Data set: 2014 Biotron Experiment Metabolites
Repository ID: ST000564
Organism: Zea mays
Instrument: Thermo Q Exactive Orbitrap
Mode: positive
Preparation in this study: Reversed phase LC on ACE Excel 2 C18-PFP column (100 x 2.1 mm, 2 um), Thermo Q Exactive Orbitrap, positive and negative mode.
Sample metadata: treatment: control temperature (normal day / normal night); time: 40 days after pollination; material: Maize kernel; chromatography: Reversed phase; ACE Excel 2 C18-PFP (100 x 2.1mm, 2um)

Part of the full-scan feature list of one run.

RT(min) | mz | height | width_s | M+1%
10.30 | 122.533 | 7.5e4 | 8 | -
10.30 | 173.576 | 9.0e4 | 4 | -
10.31 | 296.971 | 9.4e4 | 152 | -
10.32 | 124.040 | 7.7e4 | 230 | -
10.32 | 191.164 | 6.4e5 | 5 | 13
10.32 | 347.231 | 7.1e4 | 4 | -
10.33 | 156.086 | 1.3e5 | 5 | -
10.33 | 115.112 | 8.8e4 | 5 | -
10.34 | 99.015 | 1.0e5 | 4 | -
10.35 | 102.019 | 7.4e4 | 2 | -
10.35 | 132.036 | 7.3e4 | 4 | -
10.35 | 82.020 | 7.8e4 | 3 | -
10.36 | 73.532 | 1.2e5 | 2 | -
10.36 | 143.107 | 8.7e4 | 41 | -
10.37 | 81.518 | 4.5e5 | 5 | -
10.37 | 83.518 | 1.4e5 | 5 | -
10.38 | 91.028 | 4.2e5 | 6 | -
10.38 | 123.551 | 1.1e5 | 22 | -
10.38 | 112.520 | 7.8e4 | 3 | -
10.38 | 73.532 | 1.4e5 | 5 | -
10.38 | 91.505 | 8.1e4 | 18 | -
10.39 | 102.046 | 2.6e5 | 5 | -
10.39 | 122.562 | 7.0e4 | 4 | -
10.40 | 104.533 | 1.7e5 | 166 | -
10.40 | 102.056 | 1.1e5 | 12 | -
10.40 | 99.014 | 1.0e5 | 2 | -
10.41 | 495.177 | 8.5e4 | 4 | -
10.42 | 82.020 | 8.2e4 | 5 | -
10.43 | 99.014 | 1.0e5 | 1 | -
10.43 | 164.038 | 9.8e4 | 19 | -
10.43 | 229.051 | 7.5e4 | 20 | -
10.45 | 89.507 | 9.6e5 | 4 | -
10.45 | 112.520 | 7.8e4 | 5 | -
10.45 | 82.023 | 3.9e5 | 17 | -
10.45 | 70.013 | 2.6e5 | 5 | -
10.46 | 83.518 | 1.2e5 | 6 | -
10.47 | 102.012 | 9.0e4 | 7 | -
10.48 | 234.146 | 1.9e5 | 4 | 18
10.48 | 94.548 | 1.8e5 | 211 | -
10.48 | 212.165 | 1.1e5 | 4 | -
